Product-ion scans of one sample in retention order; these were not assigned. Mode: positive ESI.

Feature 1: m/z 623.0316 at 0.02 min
#Ion m/z|I(rel)
269.9250|5
289.9312|4
331.9435|7
351.9504|7
353.9448|4
393.9625|17
413.9703|8
415.9676|9
455.9822|15
457.9811|4
475.9901|20
477.9861|29
540.0038|87
541.0038|11
558.0162|27
623.0318|100

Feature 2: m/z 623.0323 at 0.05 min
#Ion m/z|I(rel)
289.9290|4
291.9245|4
331.9440|8
351.9518|6
353.9472|4
393.9636|16
413.9691|8
415.9669|11
455.9814|16
457.9792|5
475.9905|13
477.9846|26
540.0038|77
541.0073|10
558.0162|24
623.0325|100

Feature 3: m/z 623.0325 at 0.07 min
#Ion m/z|I(rel)
289.9292|5
291.9264|5
331.9441|6
351.9494|6
353.9459|4
393.9639|16
395.9621|4
413.9705|11
415.9673|13
455.9811|15
457.9816|4
475.9895|20
477.9867|28
478.9840|4
540.0043|82
541.0053|7
558.0155|27
623.0319|100

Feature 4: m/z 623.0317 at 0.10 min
#Ion m/z|I(rel)
125.9651|4
289.9297|5
329.9498|4
331.9434|8
351.9519|5
353.9464|5
393.9641|17
413.9686|10
415.9647|10
455.9820|15
457.9787|7
475.9898|16
477.9853|31
540.0039|77
541.0074|8
558.0135|25
623.0316|100

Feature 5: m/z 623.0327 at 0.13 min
#Ion m/z|I(rel)
289.9305|6
331.9415|9
351.9520|6
393.9624|16
413.9685|9
415.9660|10
455.9819|16
457.9782|4
475.9883|16
477.9857|29
540.0034|84
541.0058|9
558.0142|27
623.0328|100

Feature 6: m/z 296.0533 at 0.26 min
#Ion m/z|I(rel)
86.0651|26
104.0781|100
212.8329|5
236.9755|21
296.0546|7

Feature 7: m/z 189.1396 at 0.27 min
#Ion m/z|I(rel)
70.0306|7
84.0492|100
130.0616|12
144.0896|25
144.1137|11

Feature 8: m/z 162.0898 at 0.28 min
#Ion m/z|I(rel)
84.9972|38
102.0623|85
103.0100|54
162.0896|100

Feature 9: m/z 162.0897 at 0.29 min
#Ion m/z|I(rel)
84.0132|5
84.9969|52
98.0295|5
102.0619|90
103.0098|75
103.0663|5
162.0898|100

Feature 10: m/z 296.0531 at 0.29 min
#Ion m/z|I(rel)
86.0648|25
104.0781|100
105.0807|5
230.1248|4
236.9750|19
296.0515|8

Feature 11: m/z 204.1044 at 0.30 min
#Ion m/z|I(rel)
70.0313|11
84.9970|100
113.0430|10
144.0768|10
158.1061|7
159.0547|5
204.1049|6

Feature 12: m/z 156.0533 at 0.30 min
#Ion m/z|I(rel)
81.0129|11
82.0210|17
83.0285|49
93.0144|40
95.0304|10
110.0430|100

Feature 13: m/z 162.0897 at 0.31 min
#Ion m/z|I(rel)
60.0450|4
84.0127|15
84.9968|56
98.0308|14
102.0621|93
103.0097|70
103.0658|4
162.0896|100

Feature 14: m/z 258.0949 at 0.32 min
#Ion m/z|I(rel)
86.0649|25
98.9546|13
104.0779|68
124.9733|100
166.0408|14
184.0528|61
258.0956|5

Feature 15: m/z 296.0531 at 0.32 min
#Ion m/z|I(rel)
70.0321|12
72.0474|19
84.0126|19
86.0648|30
97.0003|7
98.0299|14
104.0779|100
105.0825|9
110.0411|22
114.0264|13
116.0440|28
117.0020|8
118.0586|40
126.0268|9
130.0241|18
130.0603|8
134.0279|8
138.0321|13
143.0337|9
144.0410|9
148.0365|11
156.0464|7
161.0455|12
177.0390|8
194.0234|8
211.0533|10
212.1096|11
230.1215|27
236.9753|28
242.0906|7
258.1190|12
259.1147|17
260.0941|9
276.1280|8
278.1099|7
296.0498|9

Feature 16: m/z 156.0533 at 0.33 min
#Ion m/z|I(rel)
81.0134|10
82.0204|22
83.0284|49
93.0143|46
95.0296|10
110.0429|100
111.0452|6

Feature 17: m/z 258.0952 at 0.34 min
#Ion m/z|I(rel)
84.0486|5
86.0650|25
98.9545|15
104.0779|70
112.0224|5
124.9733|100
125.9926|7
166.0408|13
184.0527|61
258.0960|6

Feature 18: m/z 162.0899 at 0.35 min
#Ion m/z|I(rel)
70.0320|10
77.0084|6
83.0171|9
84.0129|82
84.0489|4
84.9971|61
91.0249|5
95.0199|14
98.0304|49
100.0458|21
101.0294|8
102.0258|4
102.0620|85
103.0097|67
103.0650|9
116.0434|8
117.0312|4
119.0198|5
144.0418|4
160.0656|4
162.0898|100

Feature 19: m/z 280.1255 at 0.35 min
#Ion m/z|I(rel)
72.0474|6
84.0490|10
87.0003|5
96.9985|6
102.0624|6
112.0114|8
114.0637|8
127.0126|7
130.0602|9
143.0330|10
150.0661|7
154.0634|8
161.0457|14
180.0813|5
196.0770|7
198.0933|35
216.1052|100
217.1089|9
234.1164|6
244.1021|36
245.1051|4
262.1135|22

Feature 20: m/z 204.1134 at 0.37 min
#Ion m/z|I(rel)
70.0312|53
72.0110|51
84.0494|5
84.9969|65
86.0290|5
113.0432|100
114.0275|18
116.0435|6
144.0772|6
159.0532|44

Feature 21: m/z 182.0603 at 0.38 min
#Ion m/z|I(rel)
77.0060|6
91.0237|100
92.0271|5
95.0190|43
105.0152|7
107.0206|20
118.0380|6
119.0219|57
120.0260|5
123.0175|40
136.0503|56
147.0201|6

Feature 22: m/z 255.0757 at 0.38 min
#Ion m/z|I(rel)
67.0071|8
97.9759|6
104.0783|8
112.9884|5
124.9901|100
125.9928|5
126.9866|4
136.0594|5
140.9870|5
152.0040|52
153.0059|4
168.0006|17
184.0535|6
211.0821|18
255.0763|9

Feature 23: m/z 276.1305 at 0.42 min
#Ion m/z|I(rel)
86.0650|100
87.0007|7
87.0684|6
88.0082|8
96.9987|8
98.0299|14
98.0664|5
112.0115|9
127.0127|5
128.0803|11
132.0762|74
133.0793|6
143.0333|8
144.0410|24
161.0458|14
164.0848|5
170.0955|5
210.0947|4
212.1098|27
230.1220|57
231.1235|4
258.1184|18
276.1302|5

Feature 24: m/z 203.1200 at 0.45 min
#Ion m/z|I(rel)
69.0352|7
70.0317|5
72.0112|35
84.9970|9
86.0292|10
86.0651|100
98.0311|12
130.0386|4
140.0819|4
144.0413|12
159.0527|4

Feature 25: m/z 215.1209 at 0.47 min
#Ion m/z|I(rel)
70.0315|39
72.0472|52
84.9971|10
86.0646|6
116.0430|100
117.0470|5
138.0769|7
182.0724|5

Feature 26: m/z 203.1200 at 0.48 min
#Ion m/z|I(rel)
68.9992|4
69.0358|6
70.0313|10
72.0108|63
73.0129|6
82.0334|6
84.0483|12
84.9960|12
86.0307|7
86.0655|100
98.0300|12
98.0654|17
99.0306|4
103.0203|6
106.0379|6
110.0421|7
113.0423|9
114.0268|19
116.0421|6
127.0053|10
128.0426|9
130.0384|7
131.0384|6
134.0344|6
136.9947|5
138.0270|4
140.0853|6
144.0418|16
157.0490|6
158.0942|25
159.0580|5
161.0476|5

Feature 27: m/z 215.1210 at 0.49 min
#Ion m/z|I(rel)
70.0313|42
72.0474|62
116.0431|100
138.0773|8
182.0721|4

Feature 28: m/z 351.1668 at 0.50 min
#Ion m/z|I(rel)
86.0655|17
96.0143|9
108.0157|4
120.0522|5
127.0119|5
128.0800|7
130.0237|4
138.0309|5
144.0417|5
154.0268|19
156.0420|5
164.0844|68
165.0880|7
168.0792|10
189.1034|9
194.0973|11
196.1152|7
199.0890|5
202.0527|14
212.1107|34
220.0636|5
230.1219|71
231.1256|8
247.0376|4
267.1194|100
268.1212|11
269.1324|4
279.1213|5
297.1324|20
315.1438|22
333.1541|5

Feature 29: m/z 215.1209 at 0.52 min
#Ion m/z|I(rel)
70.0313|35
72.0469|43
116.0429|100

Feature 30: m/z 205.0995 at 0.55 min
#Ion m/z|I(rel)
70.0310|10
71.0155|8
72.0108|100
84.0122|6
86.0648|38
88.0079|4
98.0657|7
102.0261|7
103.0260|6
116.0428|15
120.0538|12
132.0748|6
158.0948|49
159.0954|12

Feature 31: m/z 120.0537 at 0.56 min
#Ion m/z|I(rel)
77.0058|51
78.0098|5
91.0233|38
92.0278|6
95.0191|28
102.0171|10
103.0251|100
104.0284|16
105.0163|30
118.0386|12
120.0541|16

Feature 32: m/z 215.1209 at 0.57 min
#Ion m/z|I(rel)
70.0312|44
72.0475|46
86.0657|7
110.0437|5
116.0429|100
117.0450|6

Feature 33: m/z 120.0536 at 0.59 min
#Ion m/z|I(rel)
77.0060|53
78.0116|4
91.0231|29
92.0279|6
95.0193|19
102.0170|9
103.0256|100
104.0284|15
105.0157|34
118.0366|7
120.0532|19

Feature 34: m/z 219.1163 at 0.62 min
#Ion m/z|I(rel)
60.0102|7
69.9948|10
85.0327|8
86.0651|100
87.0686|4
90.0243|17
95.0189|16
97.9941|31
113.0327|4
116.0077|4
124.0492|55
128.0799|5
132.0759|35
142.0611|16
144.0194|9
158.0376|5
173.1057|10
174.0336|6
184.0771|13
192.0458|7
202.0879|15

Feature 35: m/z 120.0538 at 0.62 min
#Ion m/z|I(rel)
77.0059|67
78.0066|10
91.0242|48
93.0381|11
94.0416|7
95.0189|39
102.0179|23
103.0243|100
104.0285|14
105.0154|44
120.0530|15

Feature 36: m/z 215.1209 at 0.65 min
#Ion m/z|I(rel)
70.0312|38
72.0472|44
84.0497|8
84.9277|4
86.0648|11
110.0465|4
116.0429|100
129.0769|9
168.0910|6

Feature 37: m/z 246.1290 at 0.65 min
#Ion m/z|I(rel)
69.9944|4
84.0495|10
85.0074|6
86.0649|16
87.0235|7
97.9943|7
109.9956|59
113.0796|56
116.0415|7
120.0547|5
124.0129|15
132.0757|5
138.0669|4
141.0773|100
142.0808|8
155.0937|7
166.0639|50
167.0675|6
187.0883|10
212.0710|9

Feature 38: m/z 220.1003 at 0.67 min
#Ion m/z|I(rel)
69.9956|12
72.0103|7
85.0336|12
86.0655|38
90.0238|43
95.0186|20
96.0508|14
97.9940|47
103.0259|15
103.0451|10
110.0423|6
113.0301|9
116.0063|5
118.0375|5
120.0538|100
124.0486|84
132.0177|4
132.0757|12
142.0611|26
144.0201|32
146.0359|7
156.0771|5
160.0722|7
174.0349|13
184.0750|18
192.0448|16
202.0880|24
220.0967|6

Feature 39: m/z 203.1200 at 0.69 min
#Ion m/z|I(rel)
86.0651|100
87.0690|6
127.0064|8
132.0763|38
134.0344|4
176.0856|6
186.0695|5

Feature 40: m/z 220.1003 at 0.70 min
#Ion m/z|I(rel)
69.9943|6
85.0334|10
86.0654|4
90.0237|9
91.0234|5
95.0190|10
96.0531|6
97.9936|16
103.0251|22
110.0429|5
116.0052|4
120.0534|100
124.0486|40
130.0589|5
142.0618|10
144.0202|15
146.0362|7
172.1104|4
174.0341|5
184.0771|12
192.0462|12
202.0894|13

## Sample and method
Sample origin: Arrhenia epichysium
Mass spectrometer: impact HD
Extract: methanol
Material: mushroom fruiting body tissue
Setting: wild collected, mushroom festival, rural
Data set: Mount Pisgah Mushrooms 2019 Samples
Repository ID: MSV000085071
